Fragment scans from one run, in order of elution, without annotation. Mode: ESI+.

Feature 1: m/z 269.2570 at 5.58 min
# ABUNDANT, > 20 %
136.016, 146.081, 161.129, 203.094, 206.857, 211.093, 229.208, 244.888, 264.968, 269.259

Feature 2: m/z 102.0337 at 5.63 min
# ABUNDANT, > 20 %
84.963, 88.023
# LESS ABUNDANT, 5–20 %
78.995, 79.019, 80.013, 91.028, 97.029

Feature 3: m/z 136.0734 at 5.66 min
# ABUNDANT, > 20 %
119.080, 136.072
# LESS ABUNDANT, 5–20 %
96.081, 115.962, 117.961
# LOW ABUNDANCE, ≤ 5 %
110.933

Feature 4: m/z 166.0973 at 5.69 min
# ABUNDANT, > 20 %
85.099, 87.041, 124.087, 125.991, 141.981, 143.997, 149.074, 149.966, 152.963, 166.096

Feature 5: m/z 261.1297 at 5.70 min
# ABUNDANT, > 20 %
102.974, 136.082, 166.070, 177.949, 178.998, 199.150, 215.942, 221.032, 242.991, 261.130

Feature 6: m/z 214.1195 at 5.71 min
# ABUNDANT, > 20 %
133.929, 139.010, 155.139, 159.976, 167.159, 170.021, 174.181, 175.041, 189.024, 214.118

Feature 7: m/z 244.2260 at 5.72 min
# ABUNDANT, > 20 %
119.047, 133.970, 141.090, 144.000, 171.083, 174.021, 187.053, 202.115, 204.019, 227.211

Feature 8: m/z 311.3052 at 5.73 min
# ABUNDANT, > 20 %
85.105, 135.043, 143.121, 147.116, 149.054, 161.093, 169.990, 267.151, 289.932, 311.304

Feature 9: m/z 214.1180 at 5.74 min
# ABUNDANT, > 20 %
125.983, 126.989, 149.941, 153.133, 172.099, 173.152, 190.103, 195.100, 196.101, 211.079

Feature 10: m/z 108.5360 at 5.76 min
# ABUNDANT, > 20 %
88.023, 98.014, 98.989
# LESS ABUNDANT, 5–20 %
79.094, 86.999, 103.013

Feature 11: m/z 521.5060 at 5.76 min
# ABUNDANT, > 20 %
198.942, 221.174, 333.148, 399.093, 419.187, 451.281, 456.394, 463.215, 498.487, 510.001

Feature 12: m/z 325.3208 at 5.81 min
# ABUNDANT, > 20 %
131.107, 135.045, 213.106, 227.208, 245.193, 262.128, 282.094, 297.133, 305.960, 325.321

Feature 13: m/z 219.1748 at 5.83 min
# ABUNDANT, > 20 %
98.985, 130.009, 140.918, 143.995, 159.014, 196.020, 203.142, 207.063, 213.978, 219.174

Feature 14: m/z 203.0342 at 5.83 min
# ABUNDANT, > 20 %
97.064, 160.986, 162.006, 167.045, 175.075, 178.121, 178.993, 181.012, 192.052, 196.964

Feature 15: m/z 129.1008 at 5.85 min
# ABUNDANT, > 20 %
85.038, 87.056, 118.969, 129.103

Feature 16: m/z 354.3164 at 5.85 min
# ABUNDANT, > 20 %
99.060, 107.055, 183.131, 208.864, 270.937, 296.978, 313.176, 331.193, 347.079, 354.316

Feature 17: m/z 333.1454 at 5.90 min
# ABUNDANT, > 20 %
107.049, 149.062, 161.986, 233.980, 254.996, 290.976, 297.921, 300.918, 325.225, 333.145

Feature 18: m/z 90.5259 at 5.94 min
# ABUNDANT, > 20 %
79.017, 87.006, 88.024
# LESS ABUNDANT, 5–20 %
88.108

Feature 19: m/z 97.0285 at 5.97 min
# ABUNDANT, > 20 %
97.011, 97.515

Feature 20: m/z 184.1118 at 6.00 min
# ABUNDANT, > 20 %
97.969, 107.075, 125.072, 144.000, 144.961, 159.967, 161.970, 169.087, 184.112
# LESS ABUNDANT, 5–20 %
117.983

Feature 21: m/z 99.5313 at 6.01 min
# ABUNDANT, > 20 %
80.016, 87.004, 88.023, 96.011, 97.031

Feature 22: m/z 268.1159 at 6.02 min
# ABUNDANT, > 20 %
140.018, 155.063, 162.088, 167.043, 172.097, 197.987, 198.956, 248.122, 249.194, 268.116

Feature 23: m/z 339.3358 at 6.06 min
# ABUNDANT, > 20 %
97.101, 112.119, 123.117, 175.122, 198.161, 261.257, 308.110, 324.140, 337.278, 339.339

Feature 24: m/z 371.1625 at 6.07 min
# ABUNDANT, > 20 %
92.062, 256.812, 268.117, 288.924, 315.140, 329.185, 329.954, 351.340, 368.280, 371.162

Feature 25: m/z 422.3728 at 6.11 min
# ABUNDANT, > 20 %
226.938, 309.291, 311.312, 338.341, 348.324, 350.338, 376.320, 393.346, 394.358, 422.375

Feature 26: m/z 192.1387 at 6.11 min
# ABUNDANT, > 20 %
119.045, 167.982, 168.981, 172.958, 175.035, 192.141
# LESS ABUNDANT, 5–20 %
94.942, 105.962, 131.930, 169.954

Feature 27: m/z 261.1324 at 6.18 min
# ABUNDANT, > 20 %
140.953, 168.093, 183.037, 183.094, 183.815, 184.107, 196.976, 200.975, 210.955, 261.134

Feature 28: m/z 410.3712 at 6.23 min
# ABUNDANT, > 20 %
161.089, 164.152, 322.120, 338.352, 346.105, 365.359, 374.128, 376.322, 408.341, 410.372

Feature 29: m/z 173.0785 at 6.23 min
# ABUNDANT, > 20 %
114.089, 120.028, 131.082, 132.005, 173.075
# LESS ABUNDANT, 5–20 %
120.076

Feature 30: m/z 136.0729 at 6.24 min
# ABUNDANT, > 20 %
102.531, 103.520, 108.080, 115.574, 136.073

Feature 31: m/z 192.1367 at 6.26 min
# ABUNDANT, > 20 %
87.039, 119.051, 128.953, 129.163, 133.072, 145.061, 152.990, 160.074, 172.961, 192.138

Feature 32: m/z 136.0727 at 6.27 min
# ABUNDANT, > 20 %
91.050, 124.023, 124.054, 130.123, 136.073
# LESS ABUNDANT, 5–20 %
133.054
# LOW ABUNDANCE, ≤ 5 %
95.024

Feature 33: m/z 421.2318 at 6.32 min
# ABUNDANT, > 20 %
132.985, 145.093, 217.081, 219.030, 221.053, 348.110, 376.329, 377.342, 419.331, 421.232

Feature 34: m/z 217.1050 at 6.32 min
# ABUNDANT, > 20 %
114.092, 151.982, 153.099, 159.080, 173.103, 175.073, 189.066, 192.995, 196.943, 217.103

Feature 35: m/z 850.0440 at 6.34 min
# ABUNDANT, > 20 %
536.933, 695.969, 807.998
# LESS ABUNDANT, 5–20 %
245.934, 254.038, 422.982, 431.956, 432.960, 675.984, 685.872

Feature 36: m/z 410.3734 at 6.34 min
# ABUNDANT, > 20 %
109.108, 111.113, 112.965, 121.102, 123.121, 210.116, 290.840, 338.354, 375.731, 376.325

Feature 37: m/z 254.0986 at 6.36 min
# ABUNDANT, > 20 %
105.071, 107.966, 125.130, 139.989, 147.114, 172.099, 209.064, 227.022, 237.214, 254.099

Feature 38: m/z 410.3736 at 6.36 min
# ABUNDANT, > 20 %
169.006, 201.019, 320.331, 321.064, 333.323, 359.302, 365.309, 376.335, 377.307, 388.688

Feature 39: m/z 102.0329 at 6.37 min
# ABUNDANT, > 20 %
79.017, 88.023, 89.996, 91.027, 97.027, 100.008
# LESS ABUNDANT, 5–20 %
90.121

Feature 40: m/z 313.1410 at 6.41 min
# ABUNDANT, > 20 %
91.054, 111.117, 117.073, 135.044, 149.017, 150.025, 161.097, 189.982, 248.000, 311.161

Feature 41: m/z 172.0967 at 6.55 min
# ABUNDANT, > 20 %
127.001, 130.071, 146.079, 150.020, 156.107, 172.094

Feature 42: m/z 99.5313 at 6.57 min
# ABUNDANT, > 20 %
88.024, 96.011, 97.991

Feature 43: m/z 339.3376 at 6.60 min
# ABUNDANT, > 20 %
97.103, 99.114, 136.119, 143.117, 221.876, 278.162, 279.303, 318.028, 337.330, 339.337

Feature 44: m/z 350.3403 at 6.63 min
# ABUNDANT, > 20 %
123.123, 132.891, 148.984, 227.208, 237.230, 274.138, 291.088, 293.191, 321.316, 350.339

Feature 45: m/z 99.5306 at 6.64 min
# ABUNDANT, > 20 %
88.020, 97.026, 97.065

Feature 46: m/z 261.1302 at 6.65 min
# ABUNDANT, > 20 %
87.039, 180.963, 184.098, 196.114, 200.130, 210.110, 218.944, 241.993, 259.280, 261.128

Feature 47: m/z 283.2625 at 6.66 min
# ABUNDANT, > 20 %
79.059, 95.082, 97.062, 107.084, 129.094, 135.114, 137.132, 143.109, 181.159, 265.249

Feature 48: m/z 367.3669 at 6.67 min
# ABUNDANT, > 20 %
111.121, 181.191, 227.208, 257.083, 276.278, 284.091, 296.047, 321.136, 321.261, 367.369

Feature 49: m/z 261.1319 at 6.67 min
# ABUNDANT, > 20 %
82.029, 169.092, 222.011, 256.041, 261.132
# LESS ABUNDANT, 5–20 %
161.999, 200.124, 215.058, 243.127, 247.199

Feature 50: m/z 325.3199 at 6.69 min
# ABUNDANT, > 20 %
97.098, 125.059, 155.187, 177.170, 232.956, 254.117, 323.163, 323.210, 323.258, 325.319

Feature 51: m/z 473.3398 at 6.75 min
# ABUNDANT, > 20 %
114.087, 172.094, 278.898, 371.093, 382.003, 382.917, 430.827, 435.130, 471.339, 473.345

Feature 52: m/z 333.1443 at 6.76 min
# ABUNDANT, > 20 %
85.103, 99.062, 139.029, 149.063, 156.179, 197.065, 227.043, 234.123, 331.212, 333.149

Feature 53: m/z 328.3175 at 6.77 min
# ABUNDANT, > 20 %
149.142, 164.981, 212.204, 247.130, 255.091, 269.183, 282.212, 309.907, 310.344, 311.307

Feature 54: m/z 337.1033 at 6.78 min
# ABUNDANT, > 20 %
125.130, 171.136, 191.182, 213.888, 219.133, 306.229, 315.868, 335.168, 335.263, 337.104

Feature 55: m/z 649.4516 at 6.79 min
# ABUNDANT, > 20 %
172.094, 337.102, 359.173, 378.329, 386.033, 399.901, 422.202, 587.061, 596.526, 649.447

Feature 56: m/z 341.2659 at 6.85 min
# ABUNDANT, > 20 %
341.266
# LESS ABUNDANT, 5–20 %
104.969, 175.106, 253.959, 262.318, 265.137, 282.221, 285.155, 301.201, 339.252

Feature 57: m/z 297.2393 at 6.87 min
# ABUNDANT, > 20 %
297.240
# LESS ABUNDANT, 5–20 %
154.062, 155.142, 158.008, 165.168, 171.149, 179.176, 186.114, 253.231, 258.248

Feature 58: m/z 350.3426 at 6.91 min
# ABUNDANT, > 20 %
110.011, 151.099, 181.162, 188.066, 191.050, 304.254, 308.068, 321.310, 333.285, 350.344

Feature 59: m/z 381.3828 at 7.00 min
# ABUNDANT, > 20 %
162.909, 196.181, 219.124, 241.224, 255.101, 322.317, 338.344, 340.183, 340.994, 381.384

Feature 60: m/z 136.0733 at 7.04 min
# ABUNDANT, > 20 %
95.495, 126.014, 136.077
# LOW ABUNDANCE, ≤ 5 %
110.474

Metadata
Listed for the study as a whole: Homo sapiens, environmental samples
MS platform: maXis
Preparation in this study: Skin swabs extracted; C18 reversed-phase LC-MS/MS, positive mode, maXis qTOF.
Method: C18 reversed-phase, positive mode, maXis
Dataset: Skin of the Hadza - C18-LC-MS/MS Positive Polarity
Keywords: food, honey, plants, environment
